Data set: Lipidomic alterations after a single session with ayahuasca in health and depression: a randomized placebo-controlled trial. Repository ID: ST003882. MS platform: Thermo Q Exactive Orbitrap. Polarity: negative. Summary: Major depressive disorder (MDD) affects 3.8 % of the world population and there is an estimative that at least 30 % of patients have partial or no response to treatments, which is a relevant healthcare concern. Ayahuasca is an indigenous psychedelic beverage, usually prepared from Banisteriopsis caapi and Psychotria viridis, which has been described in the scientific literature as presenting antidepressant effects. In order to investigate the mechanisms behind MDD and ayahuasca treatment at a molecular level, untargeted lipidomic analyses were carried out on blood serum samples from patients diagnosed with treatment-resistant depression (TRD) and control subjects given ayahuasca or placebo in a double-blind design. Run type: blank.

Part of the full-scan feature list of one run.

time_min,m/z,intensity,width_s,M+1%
13.22,365.9560,3.1e5,10,-
13.22,543.2838,3.0e5,16,-
13.22,403.2336,2.6e5,11,-
13.22,439.9710,2.3e5,5,-
13.22,198.1135,2.2e5,4,-
13.22,150.0018,2.1e5,16,-
13.22,616.3254,2.0e5,6,-
13.22,258.0232,2.0e5,6,-
13.22,289.1657,1.9e5,14,-
13.22,200.9728,1.9e5,6,-
13.22,369.1921,1.7e5,5,-
13.22,443.2286,1.6e5,8,-
13.23,444.9845,4.0e5,14,-
13.23,443.0454,2.6e5,22,-
13.23,216.9182,2.5e5,7,-
13.23,420.9398,2.3e5,6,-
13.23,472.0036,2.1e5,4,-
13.23,269.0647,1.6e5,6,-
13.24,307.9975,3.1e5,8,-
13.24,255.0488,3.1e5,9,-
13.24,551.0321,3.0e5,11,-
13.24,297.1344,2.3e5,7,-
13.24,343.2124,2.1e5,8,-
13.24,282.9755,2.1e5,6,-
13.25,522.9682,2.5e5,14,-
13.25,328.8844,2.4e5,11,-
13.25,297.0080,2.2e5,11,-
13.25,519.2409,2.0e5,9,-
13.25,319.0337,2.0e5,8,-
13.26,203.0093,3.0e5,19,-
13.26,217.0874,2.8e5,7,-
13.26,141.0614,2.6e5,27,-
13.26,937.8967,2.5e5,10,-
13.26,117.0557,2.4e5,25,-
13.26,526.9869,2.3e5,6,-
13.26,241.1807,1.7e5,8,-
13.26,376.1956,1.6e5,6,-
13.27,547.9896,3.7e5,14,-
13.27,169.0506,3.3e5,24,-
13.27,207.0661,2.9e5,8,-
13.27,225.0380,2.8e5,9,-
13.27,183.0329,2.3e5,19,-
13.27,389.2179,2.2e5,8,-
13.27,661.5486,1.5e5,4,-
13.29,389.0764,3.9e5,22,-
13.29,709.0212,3.3e5,16,-
13.29,131.0713,2.2e5,29,-
13.29,194.9886,2.2e5,11,-
13.29,433.2445,1.6e5,3,-
13.30,216.9887,3.3e5,6,-
13.30,424.9521,3.3e5,13,-
13.30,547.3113,2.9e5,15,-
13.30,242.0282,2.7e5,4,-
13.30,199.0611,2.7e5,21,-
13.30,150.0560,2.6e5,7,-
13.30,475.2548,2.4e5,9,-
13.30,406.2880,2.1e5,11,-
13.30,417.2495,2.0e5,6,-
13.30,228.2050,2.0e5,6,-
13.30,375.2388,1.6e5,6,-
13.31,656.9668,3.4e5,4,-
13.31,224.0233,3.3e5,17,-
13.31,303.0397,2.8e5,10,-
13.31,385.0427,1.6e5,7,-
13.31,251.0535,1.5e5,7,-
13.32,274.9712,3.6e5,8,-
13.32,342.9489,3.3e5,14,-
13.32,615.3238,3.0e5,24,-
13.32,253.1078,2.1e5,7,-
13.32,240.0589,1.9e5,6,-
13.32,172.1423,1.7e5,7,-
13.32,197.0438,1.7e5,8,-
13.33,258.9842,3.8e5,31,-
13.33,613.0018,3.8e5,9,-
13.33,818.5909,3.3e5,24,-
13.33,498.9663,2.9e5,9,-
13.33,122.0611,2.6e5,9,-
13.33,313.1292,2.4e5,17,-
13.33,550.9209,2.3e5,7,-
13.33,141.0243,2.2e5,18,-
13.33,250.9170,1.8e5,4,-
13.35,217.0898,3.9e5,9,-
13.35,623.9756,3.4e5,16,-
13.35,492.9613,3.4e5,14,-
13.35,358.9461,2.7e5,13,-
13.35,418.9355,2.5e5,4,-
13.35,327.1447,2.5e5,7,-
13.35,529.0381,2.3e5,4,-
13.35,197.9630,1.6e5,6,-
13.36,580.9695,3.5e5,7,-
13.36,546.0185,3.2e5,18,-
13.36,129.9757,2.8e5,15,-
13.36,220.9809,2.5e5,16,-
13.36,386.9825,2.4e5,7,-
13.36,402.9972,2.3e5,9,-
13.36,260.9459,2.3e5,10,-
13.36,357.9680,2.2e5,9,-
13.36,500.9387,2.0e5,7,-
13.37,610.9950,3.9e5,15,-
13.37,208.9347,3.6e5,14,-
13.37,209.0043,3.3e5,19,-
13.37,385.0020,3.2e5,23,-
13.37,188.9717,3.0e5,10,-
13.37,205.9619,2.9e5,9,-
13.37,560.9884,2.8e5,12,-
13.37,196.9515,2.7e5,18,-
13.37,270.9750,2.3e5,12,-
13.38,483.0011,3.7e5,14,-
13.38,510.9177,3.1e5,14,-
13.38,314.9276,2.9e5,11,-
13.38,509.0049,2.9e5,14,-
13.38,519.0313,2.8e5,19,-
13.38,140.9721,2.6e5,20,-
13.38,212.1291,2.3e5,9,-
13.38,135.0451,2.0e5,8,-
13.38,369.9678,2.0e5,4,-
13.38,674.9231,2.0e5,12,-
13.39,206.9803,3.5e5,12,-
13.39,401.9996,3.2e5,14,-
13.39,352.9780,2.5e5,11,-
13.39,454.9402,2.4e5,4,-
13.39,467.2865,1.9e5,4,-
13.41,256.9459,3.0e5,14,-
13.41,433.0192,2.9e5,8,-
13.41,678.9572,2.8e5,14,-
13.41,516.9347,2.8e5,11,-
13.41,255.9487,2.6e5,8,-
13.41,242.1761,2.2e5,4,-
13.41,592.9698,2.2e5,4,-
13.41,180.9401,1.9e5,7,-
13.42,682.0123,2.6e5,8,-
13.42,351.9510,2.3e5,3,-
13.42,232.9787,2.3e5,10,-
13.42,276.9311,2.2e5,11,-
13.42,340.9867,2.1e5,9,-
13.43,785.0069,3.4e5,17,-
13.43,286.0030,2.9e5,20,-
13.43,418.9687,2.9e5,11,-
13.43,364.9689,2.5e5,7,-
13.43,510.9667,2.5e5,10,-
13.44,361.9895,3.8e5,10,-
13.44,750.9062,3.6e5,12,-
13.44,764.9741,3.5e5,6,-
13.44,832.9109,3.5e5,11,-
13.44,189.0072,3.1e5,14,-
13.44,503.0249,2.7e5,9,-
13.44,584.9910,2.6e5,12,-
13.44,704.0070,2.6e5,12,-
13.44,617.9576,2.4e5,12,-
13.44,264.1606,2.3e5,17,-
13.44,346.9964,2.2e5,8,-
13.44,634.9728,1.9e5,7,-
13.45,748.9190,4.0e5,8,-
13.45,189.9795,3.8e5,21,-
13.45,219.9990,3.5e5,5,-
13.45,502.9881,3.5e5,8,-
13.45,336.9666,3.4e5,9,-
13.45,618.9770,3.0e5,13,-
13.45,216.9842,2.7e5,19,-
13.45,380.0049,2.7e5,8,-
13.45,260.9814,2.3e5,5,-
13.45,412.9504,1.9e5,11,-
13.45,188.0105,1.8e5,17,-
13.45,228.2049,1.7e5,6,-
13.47,590.9386,3.7e5,6,-
13.47,351.0160,3.5e5,11,-
13.47,345.0344,3.4e5,13,-
13.47,371.1708,2.5e5,17,-
13.47,461.0060,2.4e5,4,-
13.47,520.9971,2.4e5,4,-
13.47,508.9372,2.2e5,10,-
13.47,912.9225,2.2e5,10,-
13.47,220.0105,2.2e5,17,-
13.47,403.1969,2.0e5,11,-
13.48,416.9734,3.9e5,9,-
13.48,738.9592,3.6e5,12,-
13.48,542.9913,3.4e5,9,-
13.48,814.9437,3.4e5,9,-
13.48,830.9209,3.3e5,10,-
13.48,363.0076,3.0e5,11,-
13.48,860.9936,2.1e5,14,-
13.48,467.2050,2.0e5,14,-
13.48,475.2549,2.0e5,11,-
13.48,734.9372,1.8e5,5,-
13.49,763.0126,2.4e5,11,-
13.49,377.9885,1.7e5,15,-
13.50,779.5899,3.5e5,16,-
13.50,382.9818,3.2e5,8,-
13.50,425.0403,2.8e5,10,-
13.50,525.0184,2.5e5,8,-
13.50,583.0287,1.9e5,9,-
13.50,779.9935,1.9e5,7,-
13.50,187.0975,1.6e5,7,-
13.50,461.2386,1.6e5,13,-
13.51,344.0384,4.0e5,15,-
13.51,502.0282,3.1e5,9,-
13.51,423.1789,2.5e5,10,-
13.51,367.0287,2.5e5,17,-
13.51,146.0246,2.0e5,10,-
13.51,236.9713,1.8e5,17,-
13.51,173.9573,1.7e5,6,-
13.51,403.2335,1.4e5,18,-
13.53,204.0263,3.8e5,19,-
13.53,636.9749,2.8e5,13,-
13.53,687.5724,2.8e5,9,-
13.53,391.1974,2.5e5,9,-
13.53,630.9581,2.3e5,9,-
13.53,494.2242,2.3e5,13,-
13.53,371.2075,2.2e5,12,-
13.53,421.0508,2.2e5,13,-
13.53,411.1787,2.1e5,9,-
13.53,594.3129,2.0e5,12,-
13.53,447.2237,2.0e5,12,-
13.53,352.9183,1.8e5,8,-
13.53,127.9963,1.4e5,7,-
13.53,475.2909,1.3e5,11,-
13.53,188.0050,1.2e5,4,-
13.54,341.1964,1.7e5,6,-
13.54,225.1493,1.1e5,7,-
13.55,751.5685,3.1e5,13,-
13.55,489.2703,3.0e5,13,-
13.55,387.2023,2.9e5,14,-
13.55,459.2599,2.8e5,12,-
13.55,445.2441,2.4e5,15,-
13.55,536.2711,2.3e5,12,-
13.55,340.2027,1.8e5,9,-
13.55,359.2078,1.8e5,7,-
13.55,433.2442,1.6e5,10,-
13.56,157.0355,2.7e5,17,-
13.56,301.1654,1.7e5,14,-
13.56,198.1133,1.6e5,9,-
13.56,589.3587,1.6e5,6,-
13.56,501.3070,1.6e5,11,-
13.57,202.9969,3.0e5,15,-
13.57,473.2387,2.5e5,7,-
13.57,552.2657,2.1e5,10,-
13.57,712.9603,1.8e5,11,-
13.57,461.2757,1.7e5,7,-
13.57,509.2526,1.7e5,12,-
13.57,283.1549,1.1e5,4,-
13.59,431.2285,2.9e5,13,-
13.59,503.2861,2.6e5,9,-
13.59,375.2025,2.6e5,8,-
13.59,433.2076,2.0e5,11,-
13.59,211.1338,1.9e5,13,-
13.59,457.2805,1.6e5,10,-
13.59,445.2077,1.5e5,9,-
13.59,287.1137,1.4e5,18,-
13.60,443.2283,1.6e5,4,-
13.60,145.0868,1.6e5,6,-
13.60,493.3382,1.4e5,4,-
13.60,305.1605,1.3e5,6,-
13.60,525.2467,1.2e5,7,-
13.61,234.9756,3.7e5,25,-
13.61,473.2753,2.4e5,21,-
13.61,389.2181,1.8e5,15,-
13.61,229.1440,1.6e5,9,-
13.61,217.0507,1.4e5,6,-
13.62,429.2492,2.0e5,14,-
13.62,415.1969,1.9e5,9,-
13.62,543.2828,1.6e5,9,-
13.62,413.2176,1.2e5,4,-
13.64,533.2958,1.7e5,6,-
13.65,405.2127,1.6e5,5,-
13.65,289.1292,1.3e5,10,-
13.65,333.1917,1.3e5,10,-
13.65,682.0125,1.2e5,7,-
13.66,216.9857,3.8e5,15,-
13.66,227.0924,1.4e5,7,-
13.66,366.0334,1.3e5,9,-
13.66,139.0765,1.1e5,7,-
13.66,216.9684,1.0e5,4,-
13.66,122.0328,1.0e5,19,-
13.67,776.6149,3.3e5,18,-
13.67,141.0110,3.2e5,7,-
13.67,467.3131,2.3e5,9,-
13.67,317.1968,1.8e5,11,-
13.67,531.3170,1.8e5,10,-
13.67,409.1630,1.3e5,8,-
13.67,502.0270,9.0e4,5,-
13.67,383.0137,8.4e4,7,-
13.68,136.8629,2.9e5,11,-
13.68,636.9754,1.4e5,5,-
13.68,606.9858,1.3e5,7,-
13.68,127.8972,1.3e5,11,-
13.68,627.0183,1.1e5,8,-
13.70,140.9725,1.7e5,17,-
13.70,213.0154,1.3e5,9,-
13.70,204.9934,1.3e5,4,-
13.70,127.9963,1.1e5,7,-
13.70,616.9863,1.1e5,8,-
13.70,224.0231,8.1e4,11,-
13.71,125.8999,2.5e5,12,-
13.71,299.1862,8.8e4,12,-
13.71,301.2019,7.0e4,9,-
13.72,141.0113,3.2e5,9,-
13.72,174.0018,2.9e5,6,-
13.72,247.0135,2.4e5,8,-
13.72,209.0042,1.1e5,9,-
13.72,213.1134,1.0e5,13,-
13.72,122.0247,6.6e4,12,-
13.73,171.0274,1.6e5,7,-
13.73,141.0243,1.5e5,10,-
13.73,172.1059,1.2e5,18,-
13.73,199.0528,1.1e5,7,-
13.73,158.0903,9.8e4,5,-
13.73,167.0712,8.9e4,7,-
13.75,173.0817,2.2e5,13,-
13.75,329.0168,1.6e5,7,-
13.75,592.9082,7.9e4,4,-
13.76,516.9222,1.6e5,6,-
13.76,440.9372,1.6e5,5,-
13.77,434.9197,3.7e5,4,-
13.77,352.9171,3.7e5,6,-
13.77,125.9001,2.2e5,6,-
13.77,282.9479,1.9e5,4,-
13.77,256.9454,1.1e5,4,-
13.77,333.1554,9.5e4,7,-
13.77,237.9926,9.2e4,10,-
13.77,238.9891,8.5e4,10,-
13.77,227.0921,8.2e4,4,-
13.77,341.1963,7.2e4,10,-
13.78,178.9631,4.1e5,4,-
13.78,358.9343,3.9e5,5,-
13.78,117.0193,3.5e5,6,-
13.78,178.9505,1.9e5,5,-
13.78,230.0279,8.4e4,7,-
13.78,260.8732,8.4e4,7,-
13.78,111.0450,8.0e4,5,-
13.80,197.9630,2.1e5,4,-
13.81,540.3213,2.6e5,4,-
13.81,543.2842,7.2e4,4,-
13.82,142.0121,8.0e4,14,-
13.83,148.9700,2.0e5,14,-
13.83,169.8773,7.4e4,7,-
13.84,147.9629,1.4e5,10,-
13.84,311.2228,7.7e4,8,-
13.84,412.8954,7.2e4,7,-
13.86,217.0899,8.6e4,3,-
13.86,311.2591,7.4e4,9,-
13.86,141.0618,6.9e4,7,-
13.86,225.7957,6.9e4,9,-
13.86,467.2864,6.8e4,7,-
13.88,411.3476,8.0e4,10,-
13.88,197.1183,6.7e4,8,-
13.91,377.0034,8.7e4,7,-
13.93,315.9353,8.0e4,7,-
